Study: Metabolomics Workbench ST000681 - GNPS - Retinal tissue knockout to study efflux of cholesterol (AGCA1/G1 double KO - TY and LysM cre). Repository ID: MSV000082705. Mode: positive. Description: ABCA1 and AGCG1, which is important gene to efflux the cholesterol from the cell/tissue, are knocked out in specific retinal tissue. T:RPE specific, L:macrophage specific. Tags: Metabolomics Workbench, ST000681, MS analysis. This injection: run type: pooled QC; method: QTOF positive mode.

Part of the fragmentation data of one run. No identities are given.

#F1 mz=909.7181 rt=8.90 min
184.072 (14) 311.313 (1) 450.367 (2) 580.534 (9) 632.635 (2) 673.629 (14) 688.601 (6) 695.547 (2) 748.609 (19) 751.572 (13) 751.758 (6) 751.786 (4) 786.598 (65) 892.692 (1) 906.818 (1) 909.718 (100)

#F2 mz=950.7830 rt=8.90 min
301.139 (2) 549.486 (4) 573.488 (3) 575.497 (9) 599.499 (6) 613.483 (10) 615.491 (2) 672.625 (41) 748.604 (2) 751.563 (2) 751.762 (4) 786.603 (13) 875.708 (18) 893.721 (10) 909.714 (53) 910.729 (100) 950.781 (30)

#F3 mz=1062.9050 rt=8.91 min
301.141 (3) 413.265 (3) 549.487 (3) 575.502 (7) 599.501 (5) 613.486 (6) 672.625 (100) 748.614 (2) 786.599 (9) 875.715 (13) 893.730 (6) 909.712 (43) 910.722 (84) 950.767 (34) 1062.897 (18)

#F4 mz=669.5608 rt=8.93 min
135.118 (2) 147.116 (4) 149.132 (2) 161.132 (4) 175.147 (2) 243.210 (3) 268.303 (2) 301.218 (10) 339.291 (2) 367.336 (3) 369.352 (92) 492.409 (2) 590.624 (4) 608.637 (13) 633.581 (26) 634.584 (8) 669.562 (100)

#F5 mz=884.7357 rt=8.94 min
184.072 (5) 435.349 (12) 437.364 (16) 439.379 (15) 461.366 (3) 463.377 (3) 489.395 (7) 517.427 (15) 523.475 (2) 545.457 (5) 547.475 (4) 573.488 (9) 575.506 (5) 587.467 (5) 589.482 (3) 601.523 (16) 611.467 (7) 613.492 (3) 717.607 (6) 734.633 (100) 849.692 (5) 867.708 (26) 884.737 (92)

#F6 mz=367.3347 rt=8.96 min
88.113 (100) 89.116 (35) 279.093 (2) 367.330 (3)

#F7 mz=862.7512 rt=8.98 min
261.222 (5) 341.213 (3) 369.357 (2) 545.455 (4) 547.471 (3) 549.490 (19) 551.503 (3) 563.463 (3) 565.480 (3) 571.470 (14) 573.488 (9) 575.505 (6) 589.481 (2) 599.501 (6) 646.650 (5) 652.647 (3) 686.546 (2) 686.568 (3) 686.642 (49) 687.645 (2) 704.554 (2) 704.590 (4) 709.552 (70) 709.638 (4) 739.586 (100) 739.765 (16) 745.475 (2) 745.622 (45) 809.706 (6) 827.710 (96) 845.691 (2) 845.747 (2) 862.747 (92)

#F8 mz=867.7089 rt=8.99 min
261.219 (2) 369.350 (1) 545.453 (3) 547.476 (2) 549.485 (12) 550.498 (1) 551.504 (1) 565.478 (2) 571.474 (8) 573.482 (5) 575.510 (3) 589.483 (2) 599.505 (4) 617.513 (1) 646.650 (2) 686.565 (1) 686.642 (16) 709.557 (20) 709.624 (2) 739.587 (34) 739.764 (5) 745.451 (1) 745.622 (14) 809.709 (4) 827.712 (51) 845.717 (1) 862.512 (1) 862.555 (1) 862.590 (1) 862.626 (2) 862.666 (2) 862.746 (42) 867.706 (100)

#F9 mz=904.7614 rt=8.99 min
261.221 (4) 571.472 (4) 573.485 (10) 575.504 (14) 577.519 (6) 597.490 (18) 599.502 (4) 605.478 (4) 631.495 (7) 835.722 (6) 853.732 (100) 888.769 (26) 904.763 (34)

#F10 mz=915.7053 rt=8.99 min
261.221 (2) 573.487 (4) 575.502 (7) 577.518 (10) 597.489 (15) 598.487 (8) 599.503 (5) 600.509 (6) 601.523 (2) 602.521 (5) 605.477 (8) 631.493 (12) 835.732 (2) 853.730 (67) 862.740 (3) 880.747 (100) 887.739 (2) 888.767 (19) 904.762 (48)

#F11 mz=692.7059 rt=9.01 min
183.175 (3) 411.345 (3) 413.266 (4) 414.270 (5) 439.378 (55) 467.411 (100) 495.444 (7) 647.457 (16) 684.615 (66) 692.699 (5)

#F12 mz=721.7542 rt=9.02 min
59.062 (20) 88.113 (3) 311.221 (3) 369.352 (20) 370.355 (4) 414.267 (2) 429.305 (4) 439.380 (9) 467.410 (19) 579.534 (15) 580.545 (2) 581.546 (7) 601.518 (13) 647.462 (5) 661.615 (3) 678.677 (4) 684.615 (23) 692.576 (3) 692.594 (2) 692.712 (4) 696.597 (24) 696.655 (21) 699.494 (46) 699.597 (100) 721.746 (5)

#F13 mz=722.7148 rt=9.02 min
59.063 (31) 369.351 (18) 370.359 (4) 397.283 (3) 423.350 (3) 425.364 (15) 429.300 (3) 437.359 (2) 439.377 (8) 449.364 (4) 451.218 (2) 451.378 (3) 463.376 (5) 467.409 (12) 477.391 (5) 533.461 (2) 575.516 (3) 579.532 (10) 580.539 (3) 581.533 (3) 581.550 (4) 601.518 (12) 607.577 (2) 646.648 (3) 647.455 (4) 671.575 (2) 678.677 (5) 684.617 (19) 686.614 (4) 692.705 (4) 696.616 (24) 696.685 (10) 699.500 (36) 699.587 (77) 704.695 (3) 722.714 (100)

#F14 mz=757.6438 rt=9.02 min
59.061 (2) 369.351 (4) 423.336 (3) 425.359 (6) 463.380 (3) 467.412 (3) 505.437 (2) 561.497 (4) 575.503 (3) 579.540 (5) 581.544 (6) 601.529 (4) 646.664 (4) 678.681 (5) 684.619 (6) 686.631 (3) 689.569 (2) 696.602 (7) 699.488 (10) 699.531 (4) 699.577 (7) 699.604 (12) 699.657 (3) 702.589 (3) 720.597 (2) 721.501 (14) 721.551 (2) 721.620 (30) 721.740 (2) 722.492 (16) 722.533 (5) 722.634 (60) 722.716 (52) 737.598 (100) 737.745 (5) 757.647 (23)

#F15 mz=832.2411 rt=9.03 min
184.071 (11) 239.096 (7) 299.065 (7) 355.068 (17) 369.353 (3) 425.363 (7) 429.092 (4) 503.112 (4) 575.495 (7) 579.538 (12) 646.656 (3) 675.637 (4) 689.589 (4) 696.573 (4) 696.606 (5) 696.695 (4) 699.502 (10) 699.538 (5) 699.597 (19) 699.640 (4) 721.483 (9) 721.529 (6) 721.570 (6) 721.627 (26) 721.749 (3) 722.436 (3) 722.500 (8) 722.535 (6) 722.631 (62) 722.709 (58) 737.613 (86) 737.759 (10) 757.544 (6) 757.647 (27) 758.101 (4) 832.238 (100)

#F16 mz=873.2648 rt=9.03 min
59.064 (5) 184.073 (13) 239.091 (4) 299.063 (12) 355.068 (27) 415.041 (4) 503.115 (6) 579.518 (4) 601.513 (7) 649.532 (6) 684.607 (5) 696.601 (6) 699.488 (8) 699.593 (12) 721.509 (12) 721.628 (20) 722.468 (5) 722.509 (6) 722.626 (51) 722.713 (35) 737.557 (11) 737.614 (48) 737.763 (6) 757.547 (7) 757.591 (6) 757.644 (18) 757.694 (4) 772.619 (4) 773.519 (5) 832.243 (100) 832.529 (11) 832.587 (14) 832.621 (8) 832.718 (50) 856.735 (6) 873.252 (9)

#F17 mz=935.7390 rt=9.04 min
261.222 (2) 597.488 (16) 599.502 (13) 601.515 (12) 861.737 (4) 879.747 (100) 893.724 (23) 914.779 (30)

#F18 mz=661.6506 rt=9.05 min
266.282 (4) 284.295 (10) 302.306 (4) 367.334 (3) 368.389 (6) 369.353 (19) 616.632 (4) 626.606 (22) 634.652 (73) 645.560 (14) 645.629 (3) 652.662 (100) 661.660 (3)

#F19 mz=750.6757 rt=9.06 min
88.112 (6) 317.211 (3) 369.351 (3) 411.350 (11) 412.350 (17) 439.380 (19) 440.383 (34) 467.411 (27) 468.415 (62) 495.446 (7) 496.445 (20) 524.477 (7) 652.667 (3) 663.459 (2) 674.651 (3) 685.527 (6) 685.618 (100)

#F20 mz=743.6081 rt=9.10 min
59.063 (2) 411.349 (24) 437.364 (9) 439.377 (15) 465.396 (12) 467.409 (9) 493.425 (42) 521.455 (36) 549.484 (7) 689.545 (3) 689.581 (14) 710.627 (100) 725.550 (2) 725.646 (58) 725.727 (2)

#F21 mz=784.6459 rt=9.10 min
184.073 (33) 369.363 (4) 411.345 (15) 437.359 (6) 439.376 (18) 463.369 (3) 465.392 (14) 467.405 (4) 467.418 (3) 493.423 (38) 511.367 (3) 521.459 (33) 523.477 (18) 525.389 (4) 549.491 (10) 551.501 (22) 561.492 (5) 601.530 (3) 689.578 (25) 710.633 (100) 725.506 (6) 725.581 (4) 725.648 (71) 725.716 (5) 736.659 (5) 743.532 (3) 743.562 (8) 743.601 (24) 743.691 (4) 754.501 (2) 754.624 (46) 754.692 (66) 754.778 (5)

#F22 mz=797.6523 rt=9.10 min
184.073 (20) 411.343 (7) 439.377 (8) 465.388 (5) 467.413 (2) 493.426 (11) 511.391 (2) 521.458 (8) 523.464 (4) 549.478 (3) 551.511 (5) 573.495 (2) 601.506 (3) 689.572 (6) 710.632 (35) 712.579 (2) 715.576 (4) 725.643 (20) 743.599 (11) 754.598 (12) 754.693 (28) 784.596 (100) 797.654 (8)

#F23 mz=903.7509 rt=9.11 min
277.218 (5) 549.490 (4) 551.508 (3) 573.489 (3) 575.501 (23) 587.470 (10) 589.483 (30) 591.505 (4) 599.505 (11) 601.516 (10) 603.537 (2) 613.480 (21) 615.499 (4) 784.600 (5) 810.630 (17) 851.715 (10) 868.745 (8) 869.724 (47) 886.755 (86) 903.754 (100)

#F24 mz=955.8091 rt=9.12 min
59.062 (3) 886.748 (3) 903.755 (8) 919.742 (100) 927.776 (64) 955.808 (64)

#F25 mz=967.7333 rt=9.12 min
689.573 (5) 903.762 (6) 919.741 (100) 927.779 (61) 955.806 (99) 967.743 (86)

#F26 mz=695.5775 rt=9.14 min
301.214 (2) 319.223 (4) 327.244 (3) 369.352 (39) 580.539 (36) 646.654 (2) 671.579 (7) 687.570 (66) 688.576 (100) 688.653 (9) 695.583 (46)

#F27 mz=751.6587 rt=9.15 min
59.062 (12) 88.113 (2) 367.229 (5) 369.351 (15) 580.545 (5) 687.571 (5) 688.577 (10) 695.580 (10) 715.582 (71) 730.605 (3) 730.635 (3) 735.570 (100) 735.646 (5) 751.658 (43)

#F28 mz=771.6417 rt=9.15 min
59.063 (6) 367.222 (5) 369.350 (9) 431.284 (3) 545.455 (2) 580.536 (3) 640.648 (3) 687.571 (4) 688.550 (3) 688.579 (6) 688.651 (3) 695.586 (8) 695.617 (2) 711.540 (2) 711.559 (4) 715.580 (58) 735.569 (100) 735.660 (6) 735.746 (2) 751.560 (40) 751.610 (7) 751.659 (53) 751.779 (3) 752.518 (4) 752.582 (27) 752.676 (68) 753.564 (4) 771.634 (17)

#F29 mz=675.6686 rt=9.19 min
281.283 (6) 300.301 (2) 359.345 (3) 360.350 (62) 638.590 (10) 640.626 (100) 641.693 (30) 641.919 (6) 642.085 (29) 642.122 (5) 642.298 (40) 642.474 (66) 642.667 (20) 642.882 (38) 643.056 (2) 658.638 (9) 675.664 (12)

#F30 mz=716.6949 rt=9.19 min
59.063 (16) 343.224 (8) 411.346 (2) 412.350 (3) 438.367 (3) 578.523 (4) 640.625 (11) 711.570 (100) 716.692 (48)
